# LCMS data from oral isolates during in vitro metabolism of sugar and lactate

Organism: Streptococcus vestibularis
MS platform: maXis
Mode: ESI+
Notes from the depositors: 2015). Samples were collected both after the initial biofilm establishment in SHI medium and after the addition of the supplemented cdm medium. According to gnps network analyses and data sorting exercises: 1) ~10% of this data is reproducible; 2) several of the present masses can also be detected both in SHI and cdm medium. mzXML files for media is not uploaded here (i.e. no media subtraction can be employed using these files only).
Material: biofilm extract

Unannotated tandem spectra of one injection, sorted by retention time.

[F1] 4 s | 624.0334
352.9424/3
393.9705/7
415.9716/3
455.9865/3
475.9921/4
477.9900/7
540.0048/11
558.0125/5
622.0282/100
624.0328/3

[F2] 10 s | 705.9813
129.9731/10
347.4224/11
373.9591/8
430.8083/10
584.0380/10
602.0173/9
621.1587/9
644.0090/100
645.0126/20
705.9727/10

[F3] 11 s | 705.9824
432.9713/9
468.7357/10
520.0002/9
539.3651/10
560.0021/11
584.9476/10
602.0082/21
644.0107/100
645.0023/29
648.8604/11

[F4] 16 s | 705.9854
112.8964/30
114.8906/26
164.9289/49
180.9008/39
203.0528/48
219.0261/100
306.8730/27
344.9841/49
360.7867/27
560.6818/32

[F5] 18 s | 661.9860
180.9043/50
203.0503/31
219.0269/26
266.8769/17
298.8176/20
300.8586/35
365.1053/40
371.9186/18
382.8573/20
659.9821/100

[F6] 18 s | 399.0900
142.9470/16
158.9232/15
164.9260/18
180.9028/100
182.9019/17
203.0474/12
216.8859/14
217.0269/14
219.0252/58
397.0010/10

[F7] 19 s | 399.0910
162.0489/20
164.9188/18
180.9025/100
198.9878/14
203.0577/18
217.0654/23
219.0261/79
221.0521/14
249.0262/22
371.1052/18

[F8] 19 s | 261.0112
97.0265/20
98.9834/100
104.1118/19
142.9519/18
145.0496/33
146.0922/26
163.0600/19
164.9279/48
203.0531/33
229.0330/51

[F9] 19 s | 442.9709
164.9289/46
203.0522/21
229.0298/29
244.8968/25
261.0060/43
261.0563/100
262.0616/28
262.9055/43
263.0090/20
346.0381/21

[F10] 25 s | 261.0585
130.0493/9
132.1014/100
133.1015/8
165.0540/8
169.0203/6
197.0933/11
211.0179/8
229.0314/11
259.1318/7
261.0569/64

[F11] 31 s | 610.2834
128.0899/14
155.0807/24
171.0783/13
189.0871/13
218.0842/15
400.0858/13
422.0751/16
461.5635/14
478.9380/14
610.2814/100

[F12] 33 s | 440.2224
141.1016/14
154.9505/15
173.0600/14
184.1417/14
198.9831/13
364.1298/13
408.3322/13
428.6919/15
428.7248/13
440.2219/100

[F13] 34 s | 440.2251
155.0769/16
156.9562/15
248.1041/16
255.1459/20
297.1962/17
316.1111/18
318.1205/17
391.1909/28
391.7107/16
440.2210/100

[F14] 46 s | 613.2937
155.0878/12
226.1171/12
253.0912/13
266.1122/13
269.1629/13
313.1535/12
364.0194/14
403.9642/12
454.8409/13
613.2900/100

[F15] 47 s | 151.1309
113.9608/6
119.0734/5
120.0818/10
122.0219/5
134.0953/30
134.9409/8
135.1033/100
136.1061/12
138.0894/5
151.1306/35

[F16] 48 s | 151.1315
93.0550/6
110.9732/6
120.0812/9
125.0382/5
128.0211/6
131.9996/5
134.0963/37
135.1028/100
136.1048/11
151.1305/30

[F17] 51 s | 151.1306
91.0568/7
107.0842/6
109.0830/5
119.0712/8
134.0954/37
135.1034/100
136.1065/12
137.0343/5
148.0236/6
151.1298/26

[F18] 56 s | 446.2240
143.0796/18
203.0659/15
244.1356/12
264.0125/14
276.1176/100
334.3926/14
352.1483/13
359.2582/12
367.3799/13
400.6828/15

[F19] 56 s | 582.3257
129.0645/5
129.1021/26
187.1055/11
212.1006/11
215.1422/14
240.0975/7
240.1319/9
357.1666/6
382.2034/6
582.3240/100

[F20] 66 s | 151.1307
98.9750/7
110.0078/8
118.9183/7
120.0806/11
121.0813/8
134.0943/25
135.1043/100
136.1041/23
137.1088/12
151.1295/17

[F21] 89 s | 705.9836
227.9869/14
283.9827/18
414.9783/14
440.3446/15
494.9714/14
506.5594/14
581.9526/14
644.0040/100
645.0118/24
705.9854/23

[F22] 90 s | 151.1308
104.0457/10
108.0482/10
108.9915/8
119.0777/10
120.0802/15
132.0020/10
134.0961/33
135.1039/100
136.1047/18
151.1290/38

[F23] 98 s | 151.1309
93.0685/10
117.0709/8
120.0810/14
121.9991/9
130.9641/8
132.0006/15
134.0950/39
135.1041/100
137.1042/8
151.1291/33

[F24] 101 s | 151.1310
109.9765/5
120.0813/8
121.0798/4
122.0980/4
132.0031/11
134.0961/22
135.1024/100
136.1037/7
137.0436/5
151.1292/18

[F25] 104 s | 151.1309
97.0029/10
100.9669/8
108.0957/8
120.0800/15
132.0070/14
134.0942/41
135.1035/100
136.1053/10
137.1042/8
151.1298/25

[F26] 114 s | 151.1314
94.0618/7
119.0604/7
120.0832/11
121.0863/6
132.0074/6
134.0960/32
135.1032/100
136.1051/21
148.1084/8
151.1306/27

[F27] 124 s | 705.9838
313.2231/15
333.0511/13
410.4582/13
431.9449/12
546.9765/13
602.0164/25
623.0248/12
644.0059/100
690.0450/17
705.9816/35

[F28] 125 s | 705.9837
375.9939/13
444.1073/14
451.0502/16
506.6179/17
582.0118/18
602.0186/34
644.0116/100
645.0070/36
646.0137/16
705.9785/47

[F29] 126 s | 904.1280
283.1044/42
284.0979/13
300.9995/14
584.0432/15
644.0118/100
645.0150/15
674.3420/13
713.7076/11
732.9711/15
767.4800/11

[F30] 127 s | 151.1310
106.0626/8
120.0778/14
132.0041/8
134.0957/44
134.9987/7
135.1024/100
136.1044/32
138.9772/8
148.1102/12
151.1321/21

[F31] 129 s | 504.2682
171.0726/14
228.1344/14
242.1229/14
244.1294/14
293.1101/15
351.9439/17
399.2142/17
455.7429/15
495.2326/17
504.2622/100

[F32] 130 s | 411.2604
116.0702/10
199.1528/11
201.0574/11
213.1216/100
214.1326/17
300.1160/13
393.8364/12
398.1015/10
404.1082/13
411.2585/13

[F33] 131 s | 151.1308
105.0081/8
110.9743/8
127.9412/9
128.9931/10
132.0011/30
134.0956/34
135.1029/100
136.1059/19
137.0173/9
151.1304/21

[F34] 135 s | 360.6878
110.0704/67
116.0684/20
178.9343/15
181.0608/15
195.1194/23
226.1186/18
234.1319/18
235.1217/15
251.1667/16
360.6868/100

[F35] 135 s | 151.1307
97.9934/9
100.9569/8
120.0827/17
122.0958/8
128.9856/8
132.0022/17
134.0961/30
135.1028/100
136.1091/25
151.1284/20

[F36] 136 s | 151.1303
95.0760/8
119.0712/7
120.0811/16
122.0805/9
132.0022/9
134.0980/16
135.1041/100
136.1087/12
137.1159/7
151.1295/31

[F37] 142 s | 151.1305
104.0074/9
108.0793/10
120.0785/16
121.0864/12
132.0048/11
132.0849/12
134.0955/67
135.1032/100
146.9964/12
151.1286/40

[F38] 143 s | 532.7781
128.0899/9
171.0779/13
242.1111/12
282.1146/9
339.1711/8
431.1885/9
495.2551/10
513.2858/13
530.2468/8
532.7771/100

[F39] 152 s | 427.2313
171.0722/27
217.1139/35
226.1577/31
312.1640/27
363.1996/100
363.7020/87
364.6997/34
396.1347/23
403.2257/37
425.2182/29

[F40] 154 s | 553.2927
159.0727/18
169.1059/18
285.1537/23
329.1907/18
334.1714/18
342.1667/23
466.2380/22
475.7430/28
480.2475/19
553.2891/100

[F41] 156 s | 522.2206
143.0792/18
157.1034/6
170.0499/7
171.0761/16
205.0786/12
300.1157/8
318.1292/100
319.1306/15
332.1452/7
522.2158/13

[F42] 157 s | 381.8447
110.0714/26
127.0813/26
229.1505/45
237.0698/21
286.1761/41
295.1242/23
296.1563/21
363.1802/28
380.1331/22
381.8471/100

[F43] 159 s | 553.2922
129.1012/25
155.0841/12
186.0865/16
342.1824/13
382.7060/23
466.2375/12
475.2477/16
475.7486/12
476.2380/11
553.2883/100

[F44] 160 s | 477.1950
237.1156/16
249.0422/15
250.1678/11
251.0818/100
252.0887/15
318.0281/12
321.2268/12
353.1210/13
378.0147/16
477.1953/36

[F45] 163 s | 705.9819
292.3646/18
345.1854/19
499.1602/25
591.1203/19
598.1037/17
602.0363/21
644.0129/100
645.0024/18
703.3255/17
705.9771/27

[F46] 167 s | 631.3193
127.0874/19
401.4883/18
503.8043/20
519.8825/19
587.1738/19
625.3173/19
628.2657/37
629.2532/20
629.2943/32
631.3170/100

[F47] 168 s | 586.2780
155.0760/9
175.1178/11
256.1591/7
311.1754/23
325.1699/7
408.1795/7
483.2115/7
547.2282/8
584.2765/7
586.2733/100

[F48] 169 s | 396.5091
127.0851/58
172.0639/52
230.1015/51
255.0868/51
304.1151/100
325.8270/54
367.0003/72
380.1578/78
381.6532/52
382.1783/51

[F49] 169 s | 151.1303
103.0575/6
107.0720/6
116.9332/6
118.9627/7
120.0789/7
134.0958/39
135.1039/100
136.1052/7
136.1273/7
151.1306/11

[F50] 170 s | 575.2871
311.1744/100
312.1740/26
334.1767/50
339.1695/57
368.6975/25
396.1881/60
483.2238/49
484.7339/27
566.2726/39
575.2862/76

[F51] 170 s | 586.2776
129.1101/16
285.1564/20
297.1654/9
300.8442/9
399.2186/13
497.2836/11
575.2831/17
575.7922/9
583.3077/9
586.2745/100

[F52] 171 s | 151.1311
104.0500/11
105.0592/10
120.0786/17
132.0042/17
134.0955/53
135.0428/10
135.1029/100
136.1084/27
139.0594/9
151.1288/24

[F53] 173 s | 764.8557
117.0630/12
171.0749/13
260.1226/100
261.1216/14
520.9587/11
616.2562/12
644.0084/12
732.7992/11
762.3193/14
764.8450/46

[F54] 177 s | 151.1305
110.0089/9
119.0713/9
120.0810/32
126.9640/11
128.9902/10
132.0051/19
134.0962/84
135.1030/100
136.1093/38
151.1301/40

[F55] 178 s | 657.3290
195.1110/18
217.1185/31
314.1718/44
331.6581/15
354.1634/15
419.7202/15
485.2289/18
517.2538/21
655.3390/30
657.3298/100

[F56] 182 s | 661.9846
316.1676/12
425.8696/13
472.6823/12
546.9626/12
577.2429/15
586.3299/15
621.2130/13
659.9769/100
660.2756/16
661.9930/18

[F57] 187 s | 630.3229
130.0479/14
147.0754/46
244.1285/27
277.0298/14
451.4474/15
473.1106/15
517.6745/17
610.7661/14
628.2856/19
630.3211/100

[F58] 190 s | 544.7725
120.0839/20
171.0807/20
177.1032/48
301.1820/21
372.2166/18
442.7245/100
443.2311/31
466.2095/23
466.7188/29
544.7728/35

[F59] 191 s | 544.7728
120.0803/32
129.0993/20
155.0824/20
171.0785/18
177.0977/20
343.1593/16
442.7249/100
443.2299/51
443.7298/19
465.7168/45

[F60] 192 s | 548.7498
229.1528/100
241.0783/19
243.1082/18
244.0921/16
357.2092/26
369.1389/17
430.2300/17
452.5222/15
483.1849/32
498.5288/15

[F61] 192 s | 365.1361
202.0039/18
238.0850/32
250.9808/20
253.0975/19
303.1058/17
318.1204/29
329.1871/20
333.7161/21
363.1960/18
365.1317/100

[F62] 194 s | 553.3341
120.0814/19
147.0735/17
155.0769/17
189.0850/22
244.1276/55
245.1317/21
465.2350/16
534.7991/16
550.3022/16
553.3365/100

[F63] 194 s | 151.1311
110.9766/6
120.0803/18
132.0027/6
134.0959/33
134.9802/8
135.0797/6
135.1038/100
136.1031/12
138.0426/6
151.1289/27

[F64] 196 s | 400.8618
144.1199/16
168.0567/15
229.1525/100
230.1565/24
349.4284/14
357.9959/22
367.9916/16
374.9988/14
377.9967/20
400.8603/31

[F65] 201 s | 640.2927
187.1062/70
244.1230/30
357.1747/36
415.1803/37
456.7955/30
482.3048/38
497.2677/31
585.2490/100
586.2494/72
640.2890/78

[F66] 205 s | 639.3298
173.0573/11
183.1453/16
269.1304/11
415.1830/13
480.2744/12
496.7563/37
555.2725/12
585.2526/25
612.3094/24
639.3271/100

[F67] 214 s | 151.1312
109.9808/7
120.0799/22
132.0041/7
132.9487/8
134.0948/31
135.1044/100
136.1067/21
146.0248/8
148.1206/8
151.1302/25

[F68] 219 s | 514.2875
159.0749/16
229.1542/100
284.0970/13
286.1436/17
295.1106/13
302.1713/14
390.1762/13
402.4181/14
425.6646/13
470.5518/15

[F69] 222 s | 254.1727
120.9835/13
158.9221/13
162.9160/15
193.0317/12
198.1866/12
222.0285/14
222.9933/14
236.1086/13
252.1645/14
254.1731/100

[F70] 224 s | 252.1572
110.0079/9
112.9243/11
189.0268/11
190.9635/10
209.1001/11
212.0052/10
212.9452/10
213.1369/11
234.1525/9
252.1571/100

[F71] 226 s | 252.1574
128.9948/8
136.9296/9
137.9749/9
177.1022/9
194.9888/8
200.0007/12
228.9949/10
246.0676/10
246.1082/12
252.1540/100

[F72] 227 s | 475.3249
267.1089/9
283.0775/11
319.9407/9
357.1907/9
399.0764/9
452.5475/9
453.0510/14
453.5561/10
463.0828/9
475.3216/100

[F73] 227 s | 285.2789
110.0698/18
130.0658/36
154.0708/15
199.0536/16
228.0712/19
245.1296/52
246.1315/22
264.1012/100
283.0724/30
285.2813/25

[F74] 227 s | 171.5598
110.0121/18
133.0519/13
137.0460/11
138.0567/37
142.0410/19
150.0110/16
151.0459/39
160.0510/100
168.0465/11
169.0569/62

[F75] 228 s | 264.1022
128.9857/11
137.0484/9
140.0398/11
154.0773/9
171.0890/10
223.0023/9
245.1273/9
246.1145/9
255.0455/9
264.1008/100

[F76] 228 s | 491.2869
136.0735/13
156.0500/6
229.1545/100
230.1610/7
245.1268/23
451.2195/8
459.0743/6
483.6580/6
488.2623/6
491.2935/7

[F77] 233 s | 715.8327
171.0798/21
260.1228/100
261.1304/23
373.1501/10
509.2285/11
538.8803/11
542.2159/12
577.2613/17
578.2725/11
715.8251/24

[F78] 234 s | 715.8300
171.0743/22
260.1221/100
261.1265/13
301.1183/12
455.2625/13
483.2752/11
577.2725/12
705.3330/11
706.8341/14
715.8300/24

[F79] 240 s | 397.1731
175.0741/21
179.9850/24
206.0551/25
218.0785/22
318.0002/21
328.9818/21
332.2676/22
382.7079/22
385.6765/22
397.1708/100

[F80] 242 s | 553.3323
200.1362/26
215.1435/26
229.1569/36
325.1853/20
326.2059/100
327.2095/14
344.1789/12
440.1281/12
453.4164/12
496.1372/12

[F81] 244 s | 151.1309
108.0793/10
120.0815/11
129.0310/7
133.0060/6
134.0131/5
134.0946/45
135.1035/100
136.1070/19
146.9941/9
151.1314/20

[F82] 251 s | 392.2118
100.9690/44
230.7329/54
274.9307/47
321.9731/45
328.9889/47
340.1276/50
345.8183/48
358.0037/71
387.2061/46
392.2148/100

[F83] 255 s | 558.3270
126.0509/12
201.1197/12
211.0645/22
263.1349/20
294.1814/12
331.0207/14
347.1667/12
360.1892/100
361.1935/33
378.9173/11

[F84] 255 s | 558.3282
202.9528/13
263.1392/29
263.1889/12
337.9801/11
350.3966/11
360.1920/100
362.1993/11
430.6805/12
495.1801/12
515.2418/12

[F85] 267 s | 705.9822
283.9529/15
419.4382/13
479.6528/16
531.2019/13
558.2943/15
560.6339/13
602.0663/16
644.0120/100
645.0157/41
705.9802/19

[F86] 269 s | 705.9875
371.8531/13
498.9204/12
564.1310/12
571.8432/12
605.0745/17
618.8100/17
644.0102/100
645.0078/24
647.9587/15
705.9786/16

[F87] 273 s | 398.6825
115.9603/20
117.9555/15
163.1092/15
171.0775/23
223.1003/17
275.1022/17
275.1253/15
366.9997/18
377.9999/27
398.6787/100

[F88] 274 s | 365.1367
165.0517/16
167.0007/14
217.1653/16
243.9587/14
269.9997/16
280.1325/18
309.2034/16
327.2368/16
331.9663/15
365.1355/100

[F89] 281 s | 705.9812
171.0786/15
230.1498/15
302.9155/16
436.9854/13
573.0717/13
637.7054/14
644.0071/100
644.8671/14
645.0191/28
650.8546/12

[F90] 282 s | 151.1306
110.0079/5
120.0800/7
121.0850/8
122.0673/5
129.0354/5
133.0909/6
134.0958/57
135.1044/100
136.1086/15
151.1287/17

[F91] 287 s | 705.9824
269.0782/13
280.9524/13
389.3038/12
420.0985/15
433.9783/12
504.2416/12
643.8210/19
644.0104/100
645.0280/13
705.9826/27

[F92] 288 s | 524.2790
166.0478/16
171.1463/16
199.1455/14
217.1329/16
325.1304/17
425.2091/100
425.7067/70
426.2063/27
508.2378/27
519.7419/15

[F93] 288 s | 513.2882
199.1440/30
245.1137/100
246.1174/23
342.1824/28
405.2036/16
414.2198/38
414.7215/35
415.2216/34
456.2705/18
472.2878/22

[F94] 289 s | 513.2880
120.0816/22
171.1497/36
199.1416/18
217.1321/21
245.1137/100
246.1152/26
342.1785/25
414.2177/21
414.7153/16
455.2649/22

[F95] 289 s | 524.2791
126.0685/12
199.1460/18
245.1270/19
280.9926/12
377.1758/13
425.2083/100
425.7123/79
426.2089/67
508.2334/19
524.2833/32

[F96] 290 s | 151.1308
120.0375/3
120.0785/10
121.0831/5
122.0915/4
132.0035/4
134.0962/21
134.9364/4
135.1033/100
136.1052/6
151.1304/15

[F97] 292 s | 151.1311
106.0652/5
118.1133/6
120.0813/7
132.0018/11
134.0962/39
135.1039/100
136.1066/8
140.9881/5
149.1243/6
151.1311/38

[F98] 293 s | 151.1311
106.0659/5
107.0729/5
108.0855/5
110.9765/4
119.0170/5
132.0015/4
134.0960/37
135.1031/100
136.1060/23
151.1303/28

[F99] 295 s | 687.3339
167.0764/18
212.1027/30
217.0818/35
229.1537/100
235.1005/15
440.2536/29
516.2089/15
535.2258/14
647.3071/21
687.3333/23

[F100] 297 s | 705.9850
254.0072/11
331.1509/13
333.0986/12
589.0803/15
608.8646/13
636.2488/12
644.0085/100
645.0107/25
647.0319/12
704.3123/12
